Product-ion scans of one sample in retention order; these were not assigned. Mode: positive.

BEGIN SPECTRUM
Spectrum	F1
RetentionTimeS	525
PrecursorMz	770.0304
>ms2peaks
- (87.049) 16
- (89.065) 11
- (99.086) 19
- (103.045) 17
- (117.096) 66
- (147.069) 11
- (157.109) 21
- (157.124) 22
- (159.142) 11
- (175.137) 100
- (186.128) 15
- (205.113) 16
- (233.177) 40
- (263.158) 11
- (291.211) 11
- (331.210) 16
- (361.185) 24
- (371.235) 13
- (372.249) 10
- (389.251) 24
- (419.227) 20
- (447.296) 36
- (477.277) 26
- (505.334) 30
- (535.313) 17
- (536.323) 11
- (563.386) 18
- (593.359) 10
- (651.393) 28
- (709.431) 19
- (737.496) 10
- (745.533) 11
- (766.525) 22
- (767.030) 10
- (767.469) 24
- (768.482) 12
END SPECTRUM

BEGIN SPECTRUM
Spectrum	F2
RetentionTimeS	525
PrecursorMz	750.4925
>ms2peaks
- (87.046) 2
- (99.087) 3
- (103.044) 2
- (115.080) 3
- (117.095) 8
- (157.126) 3
- (161.085) 2
- (175.137) 6
- (176.141) 1
- (186.130) 2
- (233.179) 3
- (244.170) 2
- (313.204) 2
- (331.214) 2
- (371.247) 2
- (375.206) 2
- (389.255) 4
- (433.245) 3
- (447.295) 6
- (491.283) 3
- (505.345) 2
- (549.326) 3
- (607.364) 3
- (621.432) 2
- (665.408) 4
- (666.425) 2
- (721.495) 2
- (723.436) 2
- (724.461) 1
- (737.496) 2
- (747.171) 1
- (747.482) 13
- (747.814) 7
- (748.153) 6
- (748.486) 5
- (750.495) 100
END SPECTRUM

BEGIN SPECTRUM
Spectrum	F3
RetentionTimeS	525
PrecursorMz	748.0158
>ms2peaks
- (81.039) 6
- (99.088) 8
- (103.045) 10
- (115.081) 10
- (117.096) 25
- (133.089) 6
- (137.112) 6
- (157.127) 19
- (166.133) 6
- (175.137) 21
- (186.127) 7
- (215.151) 5
- (233.179) 12
- (273.198) 5
- (313.204) 6
- (331.218) 5
- (375.209) 5
- (389.254) 14
- (390.259) 5
- (433.236) 5
- (447.301) 12
- (491.282) 9
- (505.339) 9
- (549.324) 8
- (563.388) 6
- (607.367) 8
- (665.412) 11
- (721.492) 6
- (723.446) 8
- (744.497) 5
- (744.847) 74
- (745.182) 100
- (745.517) 62
- (745.850) 37
- (746.182) 12
- (746.509) 5
END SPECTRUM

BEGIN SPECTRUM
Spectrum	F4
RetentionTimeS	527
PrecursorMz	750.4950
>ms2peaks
- (81.038) 1
- (97.071) 1
- (103.042) 1
- (115.083) 2
- (117.095) 7
- (157.113) 3
- (175.137) 6
- (186.128) 3
- (215.148) 2
- (233.174) 3
- (313.201) 2
- (331.218) 2
- (375.201) 3
- (389.253) 4
- (390.255) 2
- (429.285) 1
- (433.244) 3
- (447.295) 4
- (491.282) 5
- (505.335) 3
- (549.327) 3
- (563.371) 2
- (607.366) 4
- (608.370) 1
- (621.433) 2
- (665.414) 2
- (666.412) 2
- (721.498) 2
- (723.451) 3
- (724.458) 1
- (747.488) 9
- (747.818) 8
- (748.157) 7
- (748.479) 6
- (748.829) 3
- (750.495) 100
END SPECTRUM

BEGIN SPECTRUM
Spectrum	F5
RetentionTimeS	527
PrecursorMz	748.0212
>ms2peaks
- (87.050) 5
- (99.087) 4
- (103.044) 5
- (108.090) 6
- (115.080) 4
- (117.096) 22
- (133.091) 4
- (157.125) 8
- (175.137) 17
- (186.127) 6
- (206.143) 4
- (233.176) 8
- (331.213) 5
- (375.205) 5
- (389.249) 5
- (433.245) 6
- (447.293) 9
- (491.282) 7
- (505.330) 6
- (607.374) 6
- (665.412) 5
- (723.457) 8
- (744.847) 62
- (745.182) 100
- (745.516) 53
- (745.853) 37
- (746.185) 16
END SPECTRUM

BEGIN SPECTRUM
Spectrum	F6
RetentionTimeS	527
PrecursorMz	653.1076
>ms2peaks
- (87.050) 39
- (89.068) 16
- (99.085) 26
- (108.092) 17
- (115.082) 33
- (117.096) 100
- (133.090) 40
- (144.081) 19
- (157.124) 16
- (175.136) 57
- (184.893) 16
- (233.182) 18
- (255.161) 16
- (295.202) 15
- (313.201) 18
- (389.253) 43
- (390.255) 18
- (447.300) 46
- (477.300) 16
- (489.326) 15
- (491.282) 14
- (505.334) 26
- (506.306) 15
- (525.287) 19
- (535.325) 24
- (563.368) 15
- (564.349) 15
- (579.368) 14
- (583.330) 20
- (621.416) 27
- (641.366) 22
- (650.089) 19
- (650.409) 16
- (651.409) 23
END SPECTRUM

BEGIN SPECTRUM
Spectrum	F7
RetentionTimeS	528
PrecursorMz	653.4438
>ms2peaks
- (89.064) 25
- (99.085) 41
- (115.080) 52
- (117.096) 100
- (133.092) 49
- (157.128) 42
- (175.137) 92
- (177.116) 40
- (186.130) 21
- (233.180) 33
- (313.198) 33
- (331.211) 27
- (371.240) 23
- (389.256) 40
- (419.252) 29
- (447.290) 72
- (505.333) 49
- (525.286) 33
- (563.374) 36
- (564.370) 23
- (583.337) 62
- (621.423) 39
- (641.369) 29
- (650.421) 42
- (651.415) 30
END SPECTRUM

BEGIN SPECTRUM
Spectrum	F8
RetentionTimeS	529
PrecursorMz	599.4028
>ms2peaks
- (81.039) 16
- (87.051) 15
- (89.066) 21
- (99.084) 30
- (117.095) 27
- (133.091) 20
- (175.138) 40
- (233.179) 34
- (313.200) 14
- (331.212) 20
- (363.165) 20
- (389.255) 37
- (447.297) 43
- (448.295) 17
- (483.297) 14
- (505.340) 19
- (512.304) 15
- (563.378) 29
- (595.335) 17
- (596.062) 54
- (596.393) 100
- (596.725) 38
- (597.065) 19
- (597.378) 16
END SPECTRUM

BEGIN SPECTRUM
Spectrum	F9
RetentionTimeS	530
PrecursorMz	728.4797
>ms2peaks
- (87.050) 1
- (99.085) 2
- (108.089) 4
- (115.079) 2
- (117.061) 2
- (117.095) 10
- (133.092) 3
- (157.125) 2
- (159.142) 2
- (175.137) 5
- (177.116) 2
- (186.126) 3
- (215.152) 2
- (231.164) 1
- (233.177) 4
- (273.131) 1
- (291.215) 1
- (313.202) 2
- (331.218) 2
- (371.244) 1
- (389.247) 3
- (390.249) 1
- (447.263) 3
- (447.297) 4
- (448.292) 1
- (505.302) 3
- (505.336) 4
- (563.344) 4
- (564.372) 2
- (621.380) 2
- (679.421) 3
- (680.433) 2
- (699.987) 2
- (703.459) 2
- (704.132) 1
- (728.482) 100
END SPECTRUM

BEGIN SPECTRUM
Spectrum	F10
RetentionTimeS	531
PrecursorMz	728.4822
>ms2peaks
- (81.036) 1
- (87.048) 1
- (99.086) 4
- (115.081) 2
- (117.059) 3
- (117.097) 11
- (157.107) 3
- (157.126) 3
- (175.136) 8
- (176.140) 1
- (186.126) 3
- (215.146) 1
- (233.177) 4
- (234.178) 1
- (255.153) 1
- (313.200) 2
- (331.178) 2
- (331.212) 2
- (371.239) 2
- (389.217) 5
- (389.250) 4
- (429.295) 2
- (447.256) 5
- (447.291) 5
- (448.269) 1
- (448.303) 2
- (505.322) 4
- (506.306) 1
- (563.343) 3
- (621.381) 3
- (622.410) 2
- (679.427) 3
- (699.472) 3
- (703.465) 2
- (703.795) 3
- (728.480) 100
END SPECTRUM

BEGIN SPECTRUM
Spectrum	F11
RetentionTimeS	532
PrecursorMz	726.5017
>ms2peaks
- (81.038) 11
- (87.049) 17
- (99.086) 28
- (108.091) 40
- (115.080) 29
- (117.060) 28
- (117.097) 100
- (118.099) 11
- (133.092) 16
- (137.113) 16
- (157.108) 23
- (157.128) 31
- (159.144) 14
- (175.101) 20
- (175.138) 63
- (176.144) 21
- (177.117) 13
- (186.126) 17
- (233.179) 35
- (371.227) 11
- (389.218) 28
- (389.252) 32
- (429.287) 11
- (447.261) 22
- (447.295) 27
- (448.265) 12
- (505.311) 18
- (563.353) 11
- (621.384) 28
- (679.422) 13
- (699.986) 12
- (703.451) 14
- (703.789) 11
- (722.993) 17
- (723.491) 11
- (724.797) 12
END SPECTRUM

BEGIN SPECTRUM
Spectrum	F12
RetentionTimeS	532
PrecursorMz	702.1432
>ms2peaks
- (87.051) 27
- (89.065) 52
- (99.086) 40
- (115.082) 19
- (117.096) 33
- (124.087) 16
- (133.091) 47
- (144.083) 25
- (151.087) 17
- (157.127) 17
- (166.095) 28
- (175.138) 65
- (177.116) 32
- (233.178) 36
- (331.207) 17
- (403.249) 17
- (405.232) 17
- (431.269) 19
- (433.269) 17
- (440.290) 16
- (505.325) 23
- (523.313) 18
- (548.356) 17
- (637.437) 17
- (644.086) 24
- (644.766) 17
- (670.461) 17
- (698.780) 22
- (699.473) 100
- (699.965) 81
- (700.474) 53
END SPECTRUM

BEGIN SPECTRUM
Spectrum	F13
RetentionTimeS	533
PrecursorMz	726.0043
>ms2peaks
- (87.050) 31
- (99.086) 28
- (101.101) 19
- (108.091) 43
- (115.079) 27
- (117.060) 22
- (117.095) 100
- (137.112) 23
- (157.125) 78
- (175.136) 71
- (186.126) 25
- (233.181) 63
- (255.163) 18
- (331.206) 19
- (389.215) 36
- (389.255) 28
- (447.255) 43
- (447.296) 48
- (505.296) 17
- (505.337) 20
- (563.347) 33
- (564.333) 18
- (621.393) 32
- (674.118) 30
- (674.448) 18
- (679.427) 20
- (699.481) 27
- (699.975) 18
- (703.785) 18
- (722.004) 18
- (722.498) 70
- (722.800) 25
- (722.996) 47
- (723.130) 17
- (723.521) 18
- (724.124) 23
END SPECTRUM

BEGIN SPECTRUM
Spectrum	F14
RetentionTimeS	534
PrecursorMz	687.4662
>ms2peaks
- (87.049) 50
- (89.065) 65
- (99.085) 32
- (115.079) 45
- (117.094) 100
- (133.092) 80
- (144.080) 59
- (157.129) 47
- (175.138) 94
- (177.116) 42
- (210.122) 33
- (233.171) 32
- (375.235) 32
- (389.251) 37
- (411.248) 38
- (421.242) 47
- (433.268) 33
- (447.267) 30
- (447.298) 40
- (463.293) 37
- (497.326) 36
- (505.341) 32
- (563.373) 33
- (593.371) 32
- (621.419) 46
- (629.424) 62
- (629.767) 56
- (630.417) 42
- (637.419) 42
- (639.394) 29
- (651.433) 32
- (655.381) 30
- (681.438) 32
- (684.447) 48
- (684.957) 67
- (685.212) 53
END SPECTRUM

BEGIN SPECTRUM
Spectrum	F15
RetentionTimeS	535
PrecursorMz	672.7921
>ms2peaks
- (59.058) 4
- (89.066) 8
- (99.086) 6
- (115.080) 6
- (117.097) 10
- (133.091) 17
- (144.082) 6
- (157.128) 7
- (175.138) 13
- (177.115) 7
- (233.178) 10
- (313.202) 5
- (377.221) 7
- (389.254) 6
- (421.245) 5
- (425.258) 5
- (435.264) 6
- (491.318) 6
- (505.322) 5
- (507.317) 6
- (521.328) 4
- (535.350) 7
- (537.335) 5
- (579.379) 5
- (615.415) 5
- (621.415) 8
- (623.393) 6
- (651.424) 8
- (653.408) 6
- (669.453) 20
- (669.757) 8
- (669.947) 19
- (670.455) 100
- (670.704) 6
- (670.959) 81
- (671.197) 7
END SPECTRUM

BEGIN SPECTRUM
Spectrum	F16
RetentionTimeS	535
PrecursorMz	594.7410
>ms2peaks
- (87.048) 47
- (99.085) 48
- (115.082) 45
- (117.096) 100
- (133.090) 69
- (157.111) 37
- (175.137) 95
- (177.115) 38
- (313.204) 38
- (331.213) 62
- (349.185) 83
- (360.724) 26
- (387.244) 25
- (389.256) 80
- (418.755) 55
- (447.293) 96
- (447.780) 28
- (448.292) 32
- (449.301) 25
- (465.275) 29
- (476.295) 49
- (505.336) 50
- (523.316) 32
- (563.371) 37
- (564.382) 28
- (581.358) 49
- (591.378) 47
- (591.714) 36
- (591.872) 27
- (592.380) 32
END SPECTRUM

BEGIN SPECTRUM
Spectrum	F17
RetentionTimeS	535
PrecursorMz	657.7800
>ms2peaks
- (87.048) 24
- (89.065) 20
- (99.085) 36
- (115.081) 35
- (117.097) 100
- (133.090) 59
- (144.081) 32
- (157.130) 29
- (175.137) 86
- (177.116) 27
- (233.180) 25
- (360.219) 31
- (363.207) 24
- (377.222) 21
- (389.256) 28
- (405.247) 37
- (419.257) 23
- (438.284) 21
- (439.283) 23
- (447.283) 30
- (463.292) 22
- (479.283) 30
- (505.333) 22
- (507.324) 26
- (551.353) 29
- (563.362) 21
- (600.063) 22
- (600.404) 32
- (609.379) 22
- (623.399) 22
- (654.762) 46
- (655.105) 36
- (655.427) 41
- (655.929) 29
END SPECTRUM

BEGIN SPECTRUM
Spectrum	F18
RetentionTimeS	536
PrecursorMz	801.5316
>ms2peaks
- (81.037) 2
- (87.050) 2
- (99.086) 2
- (103.043) 3
- (108.090) 2
- (115.081) 3
- (117.096) 9
- (157.106) 4
- (157.128) 3
- (175.136) 6
- (186.130) 4
- (197.120) 2
- (205.112) 2
- (215.148) 1
- (233.177) 4
- (291.219) 2
- (331.213) 1
- (361.186) 3
- (371.242) 3
- (389.258) 3
- (419.230) 3
- (447.299) 6
- (477.265) 4
- (505.336) 3
- (535.306) 2
- (593.350) 4
- (621.420) 2
- (651.394) 4
- (679.472) 2
- (680.459) 2
- (709.432) 4
- (710.448) 2
- (744.859) 1
- (767.485) 4
- (768.491) 2
- (801.530) 100
END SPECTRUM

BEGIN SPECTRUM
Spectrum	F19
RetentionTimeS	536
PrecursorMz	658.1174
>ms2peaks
- (87.049) 36
- (89.066) 58
- (99.086) 29
- (115.080) 29
- (117.097) 66
- (133.091) 100
- (144.080) 21
- (173.102) 26
- (175.138) 75
- (177.115) 25
- (197.120) 23
- (233.178) 33
- (313.204) 23
- (345.199) 29
- (389.251) 28
- (393.218) 27
- (407.227) 28
- (421.240) 20
- (433.275) 20
- (447.292) 50
- (451.255) 20
- (479.290) 24
- (483.304) 20
- (494.306) 20
- (505.335) 39
- (506.343) 22
- (563.379) 23
- (581.344) 19
- (593.401) 19
- (621.413) 29
- (623.404) 19
- (625.379) 19
- (655.435) 38
- (655.946) 19
END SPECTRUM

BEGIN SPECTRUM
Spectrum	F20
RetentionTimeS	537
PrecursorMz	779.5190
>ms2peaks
- (87.049) 2
- (99.086) 4
- (103.043) 3
- (115.081) 4
- (117.096) 10
- (157.109) 4
- (157.126) 5
- (175.137) 9
- (186.128) 4
- (215.152) 2
- (233.179) 5
- (313.199) 3
- (331.212) 2
- (371.248) 2
- (375.206) 3
- (375.237) 2
- (389.252) 6
- (433.243) 2
- (447.294) 6
- (460.305) 2
- (491.282) 3
- (491.323) 2
- (496.334) 2
- (505.337) 2
- (506.336) 2
- (549.325) 4
- (550.332) 2
- (563.382) 3
- (607.368) 3
- (608.370) 2
- (621.417) 2
- (665.414) 4
- (679.462) 2
- (723.452) 4
- (737.503) 2
- (779.517) 100
END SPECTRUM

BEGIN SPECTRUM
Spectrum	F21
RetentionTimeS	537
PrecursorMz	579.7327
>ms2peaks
- (87.048) 47
- (89.067) 32
- (117.093) 67
- (133.090) 40
- (175.136) 67
- (177.116) 54
- (299.141) 97
- (313.194) 49
- (371.242) 35
- (389.259) 61
- (421.253) 36
- (425.259) 37
- (425.773) 30
- (445.283) 42
- (447.296) 100
- (448.288) 33
- (483.304) 36
- (505.341) 57
- (537.329) 32
- (563.370) 38
- (576.380) 49
- (577.374) 41
END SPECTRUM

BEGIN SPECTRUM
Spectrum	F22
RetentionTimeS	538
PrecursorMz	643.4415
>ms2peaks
- (87.049) 39
- (89.065) 75
- (97.071) 24
- (99.087) 60
- (103.044) 45
- (115.079) 27
- (117.096) 100
- (133.092) 77
- (144.084) 30
- (157.127) 34
- (175.136) 71
- (186.129) 24
- (233.178) 28
- (313.203) 32
- (331.217) 24
- (377.220) 37
- (388.246) 25
- (389.257) 41
- (433.274) 22
- (447.301) 47
- (461.298) 21
- (505.336) 24
- (507.312) 23
- (521.332) 36
- (535.345) 24
- (563.385) 22
- (579.371) 23
- (609.390) 26
- (621.415) 43
- (640.416) 30
- (641.433) 37
- (641.941) 25
END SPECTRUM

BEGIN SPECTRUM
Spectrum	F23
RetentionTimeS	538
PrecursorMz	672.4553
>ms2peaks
- (87.050) 16
- (89.064) 10
- (99.086) 18
- (101.102) 8
- (117.097) 38
- (133.091) 19
- (157.126) 15
- (175.137) 29
- (233.179) 10
- (313.201) 13
- (371.242) 15
- (389.256) 27
- (390.249) 9
- (447.300) 26
- (477.303) 9
- (489.318) 9
- (491.312) 10
- (505.346) 14
- (525.289) 12
- (563.383) 10
- (564.383) 12
- (583.333) 9
- (621.428) 13
- (641.374) 9
- (665.087) 12
- (669.097) 14
- (669.437) 39
- (669.763) 16
- (669.953) 23
- (670.459) 100
- (670.699) 15
END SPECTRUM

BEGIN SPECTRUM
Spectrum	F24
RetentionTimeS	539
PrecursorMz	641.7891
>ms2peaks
- (87.051) 40
- (89.067) 32
- (99.085) 61
- (108.092) 28
- (115.081) 23
- (117.096) 100
- (133.091) 74
- (157.126) 30
- (175.139) 76
- (177.118) 29
- (186.129) 37
- (233.177) 55
- (371.239) 22
- (375.240) 25
- (377.224) 24
- (389.254) 39
- (447.293) 49
- (487.333) 28
- (489.310) 26
- (505.334) 48
- (507.308) 24
- (535.343) 28
- (563.377) 58
- (579.374) 55
- (581.349) 29
- (606.398) 22
- (621.419) 36
- (623.387) 22
- (625.342) 23
- (637.412) 30
- (638.378) 26
- (638.724) 26
- (639.058) 24
- (639.383) 45
- (640.079) 43
END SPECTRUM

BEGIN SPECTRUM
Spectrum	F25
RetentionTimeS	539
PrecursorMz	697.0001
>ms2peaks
- (87.051) 18
- (99.085) 21
- (108.092) 16
- (115.080) 24
- (117.096) 100
- (118.100) 10
- (157.110) 26
- (157.125) 28
- (175.136) 67
- (177.117) 14
- (186.128) 29
- (233.178) 45
- (234.180) 8
- (291.217) 14
- (313.203) 18
- (331.211) 16
- (371.240) 9
- (389.253) 35
- (390.258) 12
- (447.293) 54
- (448.296) 17
- (503.320) 8
- (505.335) 53
- (506.339) 19
- (545.369) 8
- (563.375) 36
- (564.386) 8
- (619.401) 10
- (621.420) 36
- (622.420) 8
- (677.453) 8
- (679.456) 30
- (680.460) 10
- (681.452) 8
- (693.452) 13
- (693.785) 7
END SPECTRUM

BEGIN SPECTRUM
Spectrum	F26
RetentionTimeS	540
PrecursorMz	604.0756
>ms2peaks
- (87.049) 41
- (99.085) 27
- (115.081) 26
- (117.094) 55
- (133.091) 23
- (157.107) 28
- (175.137) 48
- (186.129) 26
- (313.203) 28
- (323.370) 35
- (331.212) 35
- (345.200) 26
- (371.240) 38
- (377.180) 57
- (389.250) 25
- (445.276) 26
- (447.292) 54
- (461.280) 38
- (505.330) 43
- (519.335) 24
- (563.376) 36
- (586.053) 28
- (590.380) 25
- (600.724) 67
- (601.062) 71
- (601.404) 100
END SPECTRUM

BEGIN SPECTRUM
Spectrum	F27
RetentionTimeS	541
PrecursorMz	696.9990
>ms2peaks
- (81.037) 20
- (87.050) 17
- (89.067) 17
- (99.086) 30
- (108.091) 18
- (115.080) 22
- (117.096) 69
- (131.076) 14
- (133.089) 18
- (157.126) 36
- (175.137) 78
- (186.129) 28
- (233.178) 50
- (255.157) 19
- (313.198) 24
- (331.217) 28
- (389.253) 100
- (390.255) 14
- (445.276) 12
- (447.294) 77
- (448.296) 15
- (505.337) 92
- (506.347) 23
- (561.360) 11
- (563.377) 57
- (564.385) 19
- (621.418) 52
- (622.425) 19
- (677.449) 12
- (679.456) 50
- (680.464) 12
- (693.456) 35
- (693.789) 40
- (694.127) 44
- (694.445) 13
- (695.471) 14
END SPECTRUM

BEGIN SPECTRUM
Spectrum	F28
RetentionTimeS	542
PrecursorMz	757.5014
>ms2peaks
- (87.050) 2
- (99.082) 2
- (115.081) 5
- (117.096) 13
- (157.126) 3
- (175.099) 2
- (175.138) 7
- (186.128) 6
- (215.150) 4
- (233.176) 3
- (244.168) 2
- (313.201) 2
- (331.178) 2
- (331.216) 2
- (371.244) 3
- (389.253) 6
- (390.257) 2
- (438.286) 2
- (447.262) 5
- (447.294) 8
- (505.299) 5
- (505.334) 4
- (506.335) 2
- (561.358) 2
- (563.348) 4
- (563.382) 4
- (621.380) 3
- (621.417) 5
- (679.427) 4
- (697.459) 2
- (697.807) 2
- (728.505) 2
- (729.007) 2
- (737.479) 5
- (738.490) 2
- (757.504) 100
END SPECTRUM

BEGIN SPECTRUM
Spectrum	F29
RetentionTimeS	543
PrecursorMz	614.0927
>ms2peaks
- (87.050) 16
- (115.080) 19
- (117.096) 35
- (133.091) 31
- (175.136) 43
- (223.067) 22
- (233.180) 13
- (285.010) 28
- (299.069) 14
- (313.199) 16
- (331.204) 16
- (349.186) 21
- (355.076) 48
- (356.074) 28
- (357.065) 15
- (359.026) 12
- (371.101) 15
- (389.253) 20
- (407.222) 25
- (429.288) 13
- (447.293) 38
- (448.296) 20
- (477.305) 14
- (505.335) 30
- (523.307) 12
- (563.377) 38
- (581.355) 18
- (610.741) 14
- (611.391) 100
- (611.893) 80
- (612.404) 33
END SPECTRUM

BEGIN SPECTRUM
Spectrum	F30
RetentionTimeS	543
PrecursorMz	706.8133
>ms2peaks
- (87.050) 38
- (89.065) 46
- (99.084) 34
- (115.080) 50
- (117.097) 100
- (133.090) 61
- (144.082) 26
- (151.089) 21
- (157.128) 41
- (166.094) 23
- (175.137) 66
- (177.119) 66
- (233.178) 26
- (375.225) 25
- (405.249) 37
- (407.224) 27
- (477.306) 22
- (493.301) 24
- (520.826) 29
- (565.343) 22
- (578.374) 21
- (595.365) 22
- (609.381) 27
- (621.416) 24
- (623.402) 25
- (649.110) 30
- (649.439) 27
- (651.429) 30
- (670.452) 22
- (683.422) 36
- (703.452) 29
- (703.794) 28
END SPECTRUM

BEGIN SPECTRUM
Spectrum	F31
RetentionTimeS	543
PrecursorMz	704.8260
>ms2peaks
- (87.049) 30
- (89.066) 26
- (99.087) 80
- (115.080) 51
- (117.096) 100
- (133.091) 77
- (144.081) 41
- (157.126) 51
- (175.135) 59
- (177.117) 40
- (233.180) 44
- (367.227) 29
- (393.213) 33
- (396.243) 25
- (418.263) 25
- (419.261) 29
- (449.277) 39
- (469.306) 33
- (475.302) 24
- (505.338) 36
- (581.356) 26
- (593.390) 44
- (611.362) 30
- (621.408) 26
- (637.417) 27
- (648.768) 26
- (649.098) 29
- (670.963) 28
- (679.453) 27
- (695.474) 28
- (701.480) 25
- (701.763) 32
- (702.092) 33
- (702.774) 41
- (703.117) 26
END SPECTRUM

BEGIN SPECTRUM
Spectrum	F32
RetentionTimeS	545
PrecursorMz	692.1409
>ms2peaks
- (81.038) 23
- (87.049) 33
- (99.085) 20
- (115.080) 48
- (117.096) 100
- (133.090) 56
- (144.081) 24
- (157.108) 19
- (157.128) 39
- (175.138) 66
- (177.117) 38
- (197.120) 19
- (233.180) 33
- (313.201) 30
- (349.188) 18
- (377.216) 24
- (389.250) 45
- (447.292) 46
- (503.311) 20
- (505.330) 27
- (521.329) 21
- (541.349) 21
- (551.336) 19
- (621.413) 26
- (639.391) 18
- (667.411) 22
- (679.450) 19
- (681.445) 21
- (689.118) 20
- (689.438) 27
END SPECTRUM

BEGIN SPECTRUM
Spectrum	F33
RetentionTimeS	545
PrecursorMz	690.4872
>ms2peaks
- (87.051) 25
- (89.065) 31
- (99.085) 58
- (108.090) 21
- (115.079) 37
- (117.096) 100
- (133.091) 92
- (151.091) 26
- (157.127) 34
- (175.139) 40
- (233.183) 34
- (291.222) 20
- (313.201) 22
- (349.185) 23
- (375.239) 19
- (389.251) 50
- (391.240) 31
- (403.252) 29
- (419.264) 25
- (433.280) 21
- (447.293) 41
- (449.273) 28
- (504.327) 23
- (505.335) 42
- (521.333) 19
- (563.382) 21
- (579.370) 28
- (595.368) 23
- (651.434) 26
- (653.410) 19
- (667.422) 26
- (681.443) 25
- (687.742) 19
- (688.111) 56
- (688.456) 46
- (688.788) 44
END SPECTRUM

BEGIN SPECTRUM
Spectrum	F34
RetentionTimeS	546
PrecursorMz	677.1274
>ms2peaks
- (87.049) 41
- (89.065) 41
- (99.086) 67
- (115.078) 25
- (117.096) 100
- (133.090) 80
- (144.081) 59
- (157.127) 52
- (175.137) 90
- (177.115) 56
- (221.141) 28
- (233.179) 40
- (361.224) 26
- (377.219) 33
- (391.230) 32
- (403.248) 28
- (405.248) 33
- (435.260) 29
- (447.289) 35
- (476.301) 29
- (505.326) 25
- (521.339) 25
- (579.368) 37
- (593.386) 34
- (609.370) 27
- (623.393) 30
- (637.414) 54
- (639.395) 29
- (653.415) 37
- (667.428) 32
- (674.108) 63
- (674.437) 52
END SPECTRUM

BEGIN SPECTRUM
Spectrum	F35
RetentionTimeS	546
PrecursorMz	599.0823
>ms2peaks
- (81.037) 25
- (89.065) 49
- (99.087) 34
- (115.080) 50
- (117.095) 100
- (133.091) 43
- (144.085) 25
- (157.125) 43
- (175.137) 86
- (186.129) 27
- (305.162) 52
- (313.200) 71
- (363.201) 37
- (371.245) 46
- (389.252) 72
- (403.228) 26
- (421.246) 63
- (425.262) 28
- (447.285) 52
- (448.295) 35
- (479.281) 46
- (480.291) 28
- (505.337) 87
- (506.335) 30
- (537.325) 58
- (563.379) 46
- (564.381) 27
- (595.365) 58
- (595.623) 28
- (596.363) 32
END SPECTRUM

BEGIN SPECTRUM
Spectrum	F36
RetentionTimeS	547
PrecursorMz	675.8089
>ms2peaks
- (87.049) 39
- (89.064) 32
- (99.085) 59
- (115.080) 48
- (117.095) 100
- (133.091) 77
- (144.080) 56
- (157.126) 37
- (166.094) 35
- (175.138) 81
- (177.116) 50
- (233.175) 52
- (377.215) 33
- (389.246) 41
- (391.236) 39
- (393.212) 30
- (405.252) 37
- (418.259) 45
- (419.255) 27
- (438.299) 28
- (447.289) 44
- (461.288) 34
- (463.290) 30
- (523.303) 27
- (563.372) 28
- (565.354) 37
- (621.415) 31
- (623.410) 31
- (651.433) 29
- (667.422) 31
- (673.440) 35
- (673.767) 60
- (674.102) 61
END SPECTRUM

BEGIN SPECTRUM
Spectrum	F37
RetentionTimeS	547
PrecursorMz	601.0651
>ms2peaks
- (81.038) 4
- (89.067) 4
- (99.086) 5
- (115.080) 4
- (117.097) 14
- (133.091) 7
- (144.080) 5
- (157.127) 4
- (173.102) 3
- (175.137) 6
- (177.116) 3
- (233.180) 8
- (305.156) 4
- (313.198) 3
- (331.208) 6
- (363.199) 9
- (367.216) 4
- (389.253) 16
- (396.236) 4
- (421.241) 6
- (425.758) 4
- (445.278) 3
- (447.293) 15
- (448.298) 6
- (454.284) 4
- (479.278) 4
- (505.335) 9
- (537.325) 5
- (541.351) 4
- (563.378) 6
- (595.375) 8
- (601.067) 100
END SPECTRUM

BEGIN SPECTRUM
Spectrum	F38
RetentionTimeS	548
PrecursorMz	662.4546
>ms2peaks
- (87.050) 47
- (89.066) 43
- (99.085) 36
- (115.079) 26
- (117.097) 100
- (133.091) 66
- (157.127) 23
- (175.137) 60
- (177.117) 35
- (331.207) 26
- (349.188) 35
- (371.247) 22
- (389.237) 36
- (391.232) 27
- (403.253) 22
- (405.250) 33
- (419.259) 29
- (435.259) 23
- (447.290) 38
- (463.288) 34
- (477.302) 38
- (549.356) 27
- (579.377) 25
- (609.385) 36
- (621.418) 27
- (623.399) 26
- (651.430) 31
- (659.443) 96
- (659.699) 72
- (659.765) 30
- (659.952) 40
- (660.102) 39
- (660.197) 40
- (660.434) 43
END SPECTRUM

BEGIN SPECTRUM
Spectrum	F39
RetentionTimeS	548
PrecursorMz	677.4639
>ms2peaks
- (87.049) 28
- (89.066) 30
- (97.072) 20
- (99.087) 23
- (115.081) 36
- (117.096) 100
- (133.091) 87
- (157.126) 32
- (175.138) 59
- (177.116) 54
- (186.128) 20
- (233.177) 35
- (333.191) 27
- (389.250) 33
- (403.242) 20
- (433.278) 31
- (447.296) 50
- (475.301) 25
- (493.297) 23
- (503.319) 22
- (505.338) 58
- (521.340) 26
- (549.364) 28
- (563.372) 32
- (593.386) 21
- (609.385) 23
- (621.417) 25
- (640.420) 22
- (653.414) 21
- (655.386) 30
- (665.435) 22
- (669.398) 26
- (674.451) 32
END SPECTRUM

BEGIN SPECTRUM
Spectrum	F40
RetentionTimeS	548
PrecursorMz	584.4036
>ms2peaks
- (87.051) 23
- (117.096) 100
- (133.092) 30
- (151.090) 27
- (157.108) 21
- (175.140) 50
- (184.894) 25
- (233.178) 32
- (299.142) 56
- (301.155) 29
- (313.200) 47
- (319.182) 55
- (331.210) 22
- (377.216) 23
- (389.253) 72
- (429.281) 22
- (432.274) 23
- (435.261) 31
- (438.293) 21
- (447.295) 69
- (448.294) 21
- (461.291) 20
- (493.303) 37
- (505.335) 35
- (519.330) 23
- (548.849) 23
- (551.339) 29
- (563.374) 45
- (581.380) 53
- (582.366) 74
- (582.881) 22
END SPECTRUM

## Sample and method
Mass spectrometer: impact
Study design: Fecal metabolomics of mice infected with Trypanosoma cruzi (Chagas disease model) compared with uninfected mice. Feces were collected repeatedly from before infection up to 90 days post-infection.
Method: LC-MS C18 positive ESI, maXis Impact
Run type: pooled QC
